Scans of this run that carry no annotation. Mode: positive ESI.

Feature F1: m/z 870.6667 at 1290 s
**Vs, over 60%** 184.0730
**M, 5 to 25%** 101.0595, 107.0410, 122.9931, 172.9144, 246.0048, 308.0042, 322.6646, 449.3305, 490.3649, 571.3568, 708.9687, 713.2452, 714.9772

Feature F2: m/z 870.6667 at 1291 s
**Vs, over 60%** 812.6556
**M, 5 to 25%** 490.4003, 811.5917
**W, up to 5%** 308.1755, 491.3585, 528.4147, 810.6411, 852.7623

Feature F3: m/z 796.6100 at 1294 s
**Vs, over 60%** 184.0575
**M, 5 to 25%** 185.0697, 526.3748, 527.3732, 736.6276, 737.6255
**W, up to 5%** 186.0665

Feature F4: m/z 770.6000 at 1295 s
**Vs, over 60%** 710.5671
**S, 25 to 60%** 184.0295, 711.4995
**M, 5 to 25%** 709.6144
**W, up to 5%** 504.3588, 629.5718

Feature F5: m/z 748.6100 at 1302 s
**Vs, over 60%** 184.0640
**M, 5 to 25%** 185.0694, 186.0330

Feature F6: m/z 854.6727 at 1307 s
**Vs, over 60%** 796.6263
**S, 25 to 60%** 492.4877, 795.7197, 836.6850, 837.7552
**M, 5 to 25%** 520.3681, 567.6539, 669.5015, 671.7476, 769.8293, 794.6867, 818.7034, 819.7828, 824.8389

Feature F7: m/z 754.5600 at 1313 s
**Vs, over 60%** 392.3466, 393.3120
**S, 25 to 60%** 394.3062, 736.6043
**M, 5 to 25%** 361.2714, 362.2733, 363.2839, 735.6240

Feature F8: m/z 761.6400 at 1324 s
**Vs, over 60%** 184.0467
**S, 25 to 60%** 185.0412
**M, 5 to 25%** 186.0355, 743.6604
**W, up to 5%** 742.9547

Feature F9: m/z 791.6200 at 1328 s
**Vs, over 60%** 184.0733
**S, 25 to 60%** 185.0770
**M, 5 to 25%** 186.0777
**W, up to 5%** 124.9998

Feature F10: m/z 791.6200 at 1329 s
**Vs, over 60%** 184.0847
**S, 25 to 60%** 185.0391
**M, 5 to 25%** 186.0456
**W, up to 5%** 762.0407

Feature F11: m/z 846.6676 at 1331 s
**Vs, over 60%** 184.0731
**M, 5 to 25%** 117.1292, 168.9368, 175.0578, 268.1935, 281.2500, 401.3400, 488.6812, 554.2209, 603.0616, 663.5712, 673.0446, 787.5433

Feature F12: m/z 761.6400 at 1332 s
**Vs, over 60%** 184.0666
**S, 25 to 60%** 185.0536, 761.6357
**M, 5 to 25%** 186.1264, 743.6822
**W, up to 5%** 742.7601

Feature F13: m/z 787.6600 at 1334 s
**Vs, over 60%** 184.0486
**M, 5 to 25%** 185.0633, 186.0919, 769.8237
**W, up to 5%** 768.8438

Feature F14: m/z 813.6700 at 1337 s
**Vs, over 60%** 184.0486
**M, 5 to 25%** 185.0464, 186.1021, 794.6630, 795.6869
**W, up to 5%** 753.6487

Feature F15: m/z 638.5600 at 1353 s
**Vs, over 60%** 283.2628, 311.2947
**S, 25 to 60%** 603.5253
**M, 5 to 25%** 112.9175, 337.2725, 338.2760, 339.2849, 340.2936, 341.2952, 558.5522, 582.2468, 620.5944
**W, up to 5%** 415.8676

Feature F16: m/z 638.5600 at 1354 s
**Vs, over 60%** 603.6057, 621.6031
**M, 5 to 25%** 283.2635, 311.3410, 337.3396, 338.3222, 339.3093, 340.3283, 341.3217, 602.8638, 620.6932
**W, up to 5%** 582.1382

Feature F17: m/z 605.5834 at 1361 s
**Vs, over 60%** 570.6125, 588.5391
**S, 25 to 60%** 299.2550, 346.3539
**W, up to 5%** 300.2528, 569.6629, 586.5962

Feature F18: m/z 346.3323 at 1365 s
**Vs, over 60%** 272.3016
**S, 25 to 60%** 254.2714
**M, 5 to 25%** 81.0923, 95.1031, 96.1063, 109.0850, 111.1078, 121.1166, 135.1381, 149.1228, 163.1461, 271.3258, 290.3587, 328.3551

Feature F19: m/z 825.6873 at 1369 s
**Vs, over 60%** 184.0588
**S, 25 to 60%** 766.6619
**M, 5 to 25%** 765.7076, 807.7405
**W, up to 5%** 185.0606, 642.6331, 764.9012, 795.4865, 796.1883, 796.8215

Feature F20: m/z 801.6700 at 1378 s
**Vs, over 60%** 184.0553
**M, 5 to 25%** 185.0481, 782.7357, 783.7519
**W, up to 5%** 186.0388

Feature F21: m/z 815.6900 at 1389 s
**Vs, over 60%** 184.0486
**M, 5 to 25%** 185.0352, 186.0339, 796.7715, 797.7435

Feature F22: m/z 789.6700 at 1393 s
**Vs, over 60%** 184.0985
**M, 5 to 25%** 185.0362, 770.7971, 771.7646
**W, up to 5%** 186.0078

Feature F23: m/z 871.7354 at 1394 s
**Vs, over 60%** 688.5972, 812.6607, 813.6883
**S, 25 to 60%** 853.8889
**M, 5 to 25%** 391.4229, 588.5137, 632.4771, 687.6842, 689.6633, 811.6074, 827.4078, 835.7064, 841.7828, 855.6483

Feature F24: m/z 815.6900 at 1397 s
**Vs, over 60%** 184.0642
**S, 25 to 60%** 797.7507
**M, 5 to 25%** 185.0609, 186.0590

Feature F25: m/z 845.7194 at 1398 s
**Vs, over 60%** 816.1035, 836.5508
**S, 25 to 60%** 530.1775, 531.2499, 630.6629, 816.7521, 827.8414, 837.3784
**M, 5 to 25%** 184.0901, 607.4280, 631.7809, 662.5897, 807.0728, 827.0897

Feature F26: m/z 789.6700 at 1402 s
**Vs, over 60%** 184.0616
**M, 5 to 25%** 185.0405, 770.7428, 771.7156
**W, up to 5%** 186.0483

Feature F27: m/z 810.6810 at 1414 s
**Vs, over 60%** 184.0733
**S, 25 to 60%** 626.5836, 627.5882
**M, 5 to 25%** 146.9818, 750.5765, 751.5807
**W, up to 5%** 124.9999

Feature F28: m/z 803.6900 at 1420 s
**Vs, over 60%** 184.0420
**M, 5 to 25%** 185.0345, 186.1302, 784.8002, 785.7800
**W, up to 5%** 679.6957, 743.6456

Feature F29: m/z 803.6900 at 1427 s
**Vs, over 60%** 184.0691
**M, 5 to 25%** 185.0430, 784.7331, 785.7241
**W, up to 5%** 186.0746

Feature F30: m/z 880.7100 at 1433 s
**Vs, over 60%** 184.0487
**M, 5 to 25%** 185.0292
**W, up to 5%** 186.0314, 593.5140, 820.7034

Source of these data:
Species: Homo sapiens
Acquired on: LTQ Velos ETD
Run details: material: blood plasma; method: LC-MS/MS lipidomics positive mode; clinical group: reference population, no known metabolic disease
Data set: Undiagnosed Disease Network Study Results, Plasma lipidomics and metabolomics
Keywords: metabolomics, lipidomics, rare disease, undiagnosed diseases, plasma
